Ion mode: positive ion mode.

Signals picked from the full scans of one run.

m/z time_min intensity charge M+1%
114.973 3.01 1.5e1 - -
154.990 3.02 1.2e1 - -
499.114 3.04 2.0e1 - -
468.170 3.04 1.3e1 - -
202.943 3.04 9.5e0 - -
186.958 3.04 3.8e1 - -
502.117 3.06 4.3e1 - -
169.984 3.06 1.9e1 - -
130.007 3.06 1.3e1 - -
156.966 3.07 1.3e1 - -
143.959 3.08 1.2e1 - -
116.075 3.10 1.3e1 - -
100.510 3.11 1.3e1 - -
171.996 3.11 9.8e0 - -
128.955 3.12 5.7e1 - -
117.942 3.12 1.8e1 - -
227.178 3.12 1.0e1 - -
145.051 3.12 9.1e0 - -
115.965 3.14 1.5e1 - -
145.927 3.15 1.8e1 - -
112.017 3.15 1.6e1 - -
700.148 3.16 4.6e1 - -
700.161 3.17 4.2e1 - -
141.960 3.18 4.8e1 - -
111.020 3.18 3.2e1 - -
263.146 3.20 3.1e1 - -
143.960 3.20 1.3e1 - -
146.061 3.21 5.9e1 - -
192.068 3.21 2.1e1 - -
113.060 3.23 2.1e1 - -
308.173 3.24 2.9e1 - -
222.017 3.24 9.1e0 - -
267.136 3.25 5.3e1 - -
295.167 3.25 2.1e1 - -
177.059 3.26 1.8e1 - -
743.195 3.26 1.9e1 - -
169.974 3.26 1.0e1 - -
111.988 3.28 1.4e1 - -
102.017 3.28 1.0e1 - -
727.212 3.29 4.4e1 - -
729.182 3.29 1.1e1 - -
169.977 3.30 1.3e1 - -
128.954 3.31 6.0e1 - -
171.994 3.31 1.4e1 - -
171.067 3.33 4.7e1 - -
513.057 3.33 4.0e1 - -
241.890 3.34 9.7e0 - -
261.141 3.35 6.1e1 - -
227.166 3.35 2.0e1 - -
156.971 3.37 1.3e1 - -
114.971 3.37 1.8e1 - -
112.014 3.38 1.9e1 - -
171.997 3.41 1.8e1 - -
744.220 3.41 1.2e1 - -
111.985 3.42 1.8e1 - -
100.510 3.42 1.1e1 - -
193.090 3.43 2.2e1 - -
161.064 3.43 1.5e1 - -
115.970 3.43 1.4e1 - -
158.002 3.44 2.9e1 - -
339.107 3.44 2.8e1 - -
143.959 3.44 1.0e1 - -
154.990 3.46 1.0e1 - -
787.219 3.48 4.0e1 - -
115.964 3.48 1.7e1 - -
159.963 3.49 1.2e1 - -
436.183 3.50 3.3e1 - -
111.021 3.51 3.6e1 - -
182.970 3.51 1.5e1 - -
391.196 3.52 1.2e1 - -
141.961 3.53 4.4e1 - -
233.984 3.56 4.1e1 - -
117.939 3.56 1.1e1 - -
102.012 3.58 1.1e1 - -
110.018 3.58 1.0e1 - -
186.961 3.59 3.4e1 - -
159.963 3.59 1.2e1 - -
437.177 3.61 2.7e1 - -
645.109 3.61 1.4e1 - -
579.131 3.62 6.0e1 - -
608.105 3.62 5.5e1 - -
607.591 3.62 5.2e1 - -
145.931 3.63 1.5e1 - -
481.120 3.63 1.4e1 - -
111.021 3.64 3.3e1 - -
427.152 3.64 3.0e1 - -
680.059 3.64 2.8e1 - -
130.159 3.64 2.7e1 - -
461.111 3.64 1.2e1 - -
501.118 3.64 1.3e1 - -
100.511 3.64 1.1e1 - -
158.004 3.66 2.6e1 - -
369.121 3.66 2.5e1 - -
469.045 3.66 1.8e1 - -
111.986 3.67 2.4e1 - -
727.207 3.68 5.1e1 1 60
845.193 3.68 2.7e1 - -
565.158 3.68 2.6e1 - -
126.956 3.68 1.0e1 - -
449.109 3.69 4.6e1 - -
114.973 3.70 1.0e1 - -
147.047 3.70 5.2e1 - -
130.008 3.70 1.4e1 - -
435.169 3.71 1.7e1 - -
317.226 3.71 1.0e1 - -
743.208 3.74 4.8e1 - -
112.969 3.74 1.4e1 - -
459.283 3.74 1.4e1 - -
420.256 3.75 3.5e1 - -
158.008 3.75 2.5e1 - -
407.173 3.75 2.1e1 - -
145.926 3.75 1.4e1 - -
115.966 3.77 1.8e1 - -
111.982 3.78 1.6e1 - -
452.164 3.79 5.5e1 - -
111.986 3.79 1.7e1 - -
652.080 3.80 9.1e0 - -
681.079 3.81 5.9e1 - -
603.132 3.81 4.8e1 - -
1794.319 3.81 3.8e1 - -
675.078 3.81 3.1e1 - -
925.114 3.81 1.8e1 - -
635.069 3.81 6.1e1 - -
1743.422 3.81 5.3e1 - -
924.138 3.81 2.6e1 - -
177.058 3.81 2.0e1 - -
600.110 3.81 1.6e1 - -
582.377 3.82 4.4e1 - -
339.056 3.82 2.4e1 2 69
141.959 3.83 3.8e1 - -
629.127 3.83 1.8e1 - -
795.144 3.83 1.4e1 - -
207.071 3.84 1.5e1 - -
319.039 3.84 1.0e1 - -
114.975 3.84 1.0e1 - -
111.991 3.86 1.4e1 - -
1162.308 3.87 5.1e1 - -
440.116 3.88 3.6e1 - -
112.018 3.88 1.2e1 - -
432.261 3.88 1.1e1 - -
1199.212 3.89 4.6e1 - -
171.110 3.89 1.3e1 - -
592.111 3.90 5.2e1 - -
1130.305 3.90 4.2e1 - -
618.068 3.90 4.1e1 - -
215.079 3.90 2.2e1 - -
310.041 3.90 1.6e1 - -
1182.217 3.91 5.0e1 - -
591.604 3.91 3.0e1 - -
850.138 3.91 2.9e1 - -
445.118 3.91 2.4e1 - -
115.971 3.91 1.3e1 - -
130.007 3.92 1.2e1 - -
331.553 3.92 1.1e1 - -
169.055 3.92 2.2e1 - -
177.056 3.93 1.3e1 - -
633.133 3.94 3.5e1 - -
1274.235 3.94 2.9e1 - -
609.142 3.95 3.9e1 - -
169.978 3.95 1.2e1 - -
115.965 3.95 1.1e1 - -
102.020 3.96 1.4e1 - -
141.963 3.97 4.7e1 - -
112.961 3.97 2.2e1 - -
102.014 3.97 1.2e1 - -
640.780 3.97 3.1e1 - -
114.971 3.97 1.2e1 - -
729.229 3.98 2.4e1 - -
112.956 3.98 1.2e1 - -
177.060 3.99 1.9e1 - -
159.965 4.00 1.2e1 - -
145.929 4.01 1.1e1 - -
727.016 4.02 3.0e1 - -
209.153 4.03 5.3e1 - -
728.010 4.03 1.3e1 - -
432.009 4.03 5.1e1 1 22
660.802 4.05 3.2e1 - -
112.016 4.05 1.1e1 - -
171.991 4.05 1.1e1 - -
416.229 4.06 2.2e1 - -
900.639 4.07 3.2e1 - -
564.121 4.07 2.4e1 - -
588.134 4.07 2.3e1 - -
1696.468 4.08 5.7e1 - -
445.113 4.08 4.3e1 - -
603.105 4.08 3.5e1 - -
565.388 4.08 3.2e1 - -
1167.243 4.08 1.7e1 - -
1521.254 4.08 3.1e1 - -
1520.281 4.09 3.7e1 - -
927.180 4.09 1.5e1 1 80
959.141 4.10 3.4e1 - -
1070.156 4.10 1.9e1 - -
1069.117 4.11 4.8e1 - -
448.101 4.13 6.0e1 - -
401.162 4.13 2.9e1 - -
114.973 4.13 1.0e1 - -
431.093 4.14 3.5e1 - -
581.147 4.14 3.3e1 - -
169.051 4.14 2.8e1 - -
757.222 4.14 2.3e1 - -
447.083 4.14 1.7e1 - -
141.961 4.15 3.7e1 - -
640.264 4.15 2.0e1 - -
330.546 4.16 3.8e1 - -
567.668 4.17 3.2e1 - -
499.117 4.17 1.8e1 - -
653.198 4.17 1.5e1 - -
619.576 4.17 1.5e1 - -
604.101 4.17 1.1e1 - -
664.079 4.18 6.0e1 - -
1693.459 4.18 5.4e1 - -
592.608 4.18 4.2e1 1 34
659.097 4.18 2.2e1 - -
618.571 4.18 2.0e1 - -
533.170 4.18 1.5e1 - -
110.017 4.18 1.1e1 - -
664.070 4.19 5.3e1 - -
591.609 4.19 3.6e1 - -
594.142 4.19 2.4e1 - -
115.969 4.19 1.2e1 - -
130.009 4.19 1.1e1 - -
337.060 4.21 4.5e1 - -
644.310 4.21 2.4e1 - -
757.208 4.23 2.8e1 - -
159.965 4.23 1.2e1 - -
476.307 4.24 2.3e1 - -
112.017 4.24 1.5e1 - -
145.930 4.25 1.6e1 - -
592.253 4.25 1.0e1 - -
112.958 4.26 1.2e1 - -
171.993 4.26 1.1e1 - -
237.190 4.27 6.2e1 - -
533.157 4.30 2.6e1 - -
605.094 4.30 1.0e1 - -
617.141 4.30 5.2e1 - -
552.307 4.30 4.6e1 - -
536.225 4.30 3.3e1 - -
581.140 4.30 1.4e1 - -
689.119 4.30 9.5e0 - -
100.507 4.32 9.8e0 - -
158.004 4.33 3.0e1 - -
834.212 4.35 1.5e1 - -
610.276 4.35 1.3e1 - -
102.011 4.35 1.2e1 - -
611.168 4.36 4.3e1 - -
111.983 4.36 2.5e1 - -
151.038 4.36 1.5e1 - -
112.017 4.36 1.8e1 - -
115.967 4.36 1.7e1 - -
239.129 4.37 5.5e1 - -
737.146 4.37 2.2e1 - -
130.007 4.37 1.5e1 - -
186.961 4.38 3.0e1 - -
171.997 4.38 1.4e1 - -
755.172 4.40 4.1e1 - -
573.096 4.40 2.9e1 - -
593.145 4.40 2.9e1 - -
665.069 4.41 2.6e1 - -
813.121 4.41 2.5e1 - -
577.156 4.41 3.3e1 - -
842.140 4.41 2.3e1 - -
225.152 4.41 1.9e1 - -
771.184 4.42 4.5e1 - -
840.116 4.42 3.9e1 - -
803.197 4.42 2.0e1 - -
843.123 4.42 1.9e1 - -
841.125 4.43 6.3e1 - -
623.123 4.43 3.9e1 - -
801.182 4.43 3.7e1 - -
373.246 4.43 3.5e1 - -
647.152 4.43 2.9e1 - -
663.124 4.43 2.6e1 - -
1303.244 4.43 2.0e1 - -
791.591 4.43 1.9e1 - -
177.057 4.44 2.0e1 - -
302.207 4.44 1.5e1 - -
100.511 4.45 1.0e1 - -
110.017 4.46 1.5e1 - -
804.420 4.46 2.8e1 - -
143.959 4.46 1.3e1 - -
110.020 4.46 1.2e1 - -
102.019 4.47 1.5e1 - -
248.978 4.48 1.9e1 - -
542.204 4.49 2.4e1 - -
111.988 4.49 1.6e1 - -
235.183 4.50 2.5e1 - -
737.073 4.51 5.4e1 - -
159.967 4.51 1.1e1 - -
112.963 4.52 1.4e1 - -
139.989 4.52 1.3e1 - -
565.145 4.53 5.6e1 - -
717.146 4.54 1.4e1 - -
156.973 4.54 1.4e1 - -
779.073 4.54 9.1e0 - -
593.163 4.55 3.7e1 - -
171.989 4.55 1.5e1 - -
141.961 4.57 4.9e1 - -
111.982 4.57 3.2e1 - -
578.143 4.57 1.8e1 - -
130.012 4.57 1.4e1 - -
480.229 4.57 3.8e1 - -
597.174 4.57 2.9e1 - -
112.019 4.57 2.3e1 - -
594.134 4.57 1.8e1 - -
611.149 4.58 3.2e1 - -
609.187 4.58 3.0e1 - -
158.004 4.58 2.9e1 - -
100.505 4.58 1.0e1 - -
147.041 4.59 1.2e1 - -
565.162 4.60 3.5e1 - -
114.975 4.60 1.4e1 - -
130.009 4.60 1.4e1 - -
169.982 4.61 1.6e1 - -
107.071 4.61 1.4e1 - -
363.143 4.62 3.0e1 - -
317.160 4.62 1.0e1 - -
163.134 4.63 3.9e1 - -
110.021 4.64 1.5e1 - -
177.056 4.64 1.3e1 - -
324.133 4.66 5.7e1 1 18
543.181 4.67 5.3e1 - -
671.182 4.67 3.9e1 - -
559.164 4.67 3.4e1 - -
701.142 4.67 1.7e1 - -
115.963 4.67 1.6e1 - -
594.160 4.68 3.8e1 - -
609.178 4.68 3.4e1 - -
313.139 4.69 5.2e1 - -
171.991 4.69 9.8e0 - -
578.148 4.70 2.9e1 - -
289.996 4.71 4.8e1 - -
305.991 4.71 3.0e1 - -
565.162 4.71 2.5e1 - -
469.195 4.71 1.4e1 - -
130.005 4.72 9.1e0 - -
558.162 4.73 2.8e1 - -
791.135 4.73 1.6e1 - -
169.984 4.74 1.5e1 - -
111.981 4.75 2.2e1 - -
832.240 4.75 1.7e1 - -
112.963 4.75 1.3e1 - -
699.059 4.75 1.1e1 - -
156.969 4.76 1.2e1 - -
110.016 4.77 1.1e1 - -
115.966 4.79 1.9e1 - -
597.179 4.80 1.6e1 - -
145.926 4.80 1.3e1 - -
159.963 4.82 1.7e1 - -
100.510 4.82 1.3e1 - -
112.016 4.83 1.9e1 - -
143.963 4.83 9.9e0 - -
624.277 4.85 5.0e1 - -
683.139 4.85 1.0e1 - -
815.183 4.85 3.0e1 - -
1655.357 4.85 2.3e1 - -
823.191 4.86 4.4e1 - -
833.203 4.86 3.3e1 - -
1625.346 4.86 2.7e1 - -
816.208 4.86 1.4e1 - -
1566.314 4.87 1.4e1 - -
795.113 4.88 5.9e1 - -
812.654 4.88 2.0e1 - -
1541.413 4.89 6.1e1 1 78
793.192 4.89 5.3e1 - -
798.161 4.89 5.2e1 1 58
1594.322 4.89 4.7e1 1 122
1543.434 4.89 3.4e1 - -
786.192 4.89 1.8e1 - -
398.058 4.89 1.5e1 - -
648.073 4.90 3.9e1 - -
413.064 4.90 3.8e1 - -
785.213 4.90 2.8e1 - -
1597.359 4.90 2.3e1 - -
112.012 4.90 2.0e1 - -
169.981 4.90 2.2e1 - -
625.174 4.91 4.2e1 - -
523.131 4.92 1.4e1 - -
563.047 4.92 1.4e1 - -
607.163 4.93 1.8e1 - -
261.075 4.93 1.0e1 - -
463.118 4.94 3.3e1 - -
641.192 4.94 1.9e1 - -
145.927 4.94 1.2e1 - -
114.971 4.94 1.2e1 - -
578.159 4.95 3.6e1 - -
366.206 4.95 1.8e1 - -
225.078 4.96 4.4e1 - -
465.114 4.96 1.1e1 - -
712.248 4.96 2.2e1 - -
219.116 4.96 1.0e1 - -
169.978 4.97 1.8e1 - -
111.985 4.99 2.6e1 - -
115.965 4.99 1.5e1 - -
110.018 4.99 1.3e1 - -
339.077 4.99 1.1e1 - -
700.193 5.00 4.8e1 - -
143.963 5.00 1.0e1 - -
112.018 5.01 2.0e1 - -
189.095 5.02 3.4e1 - -
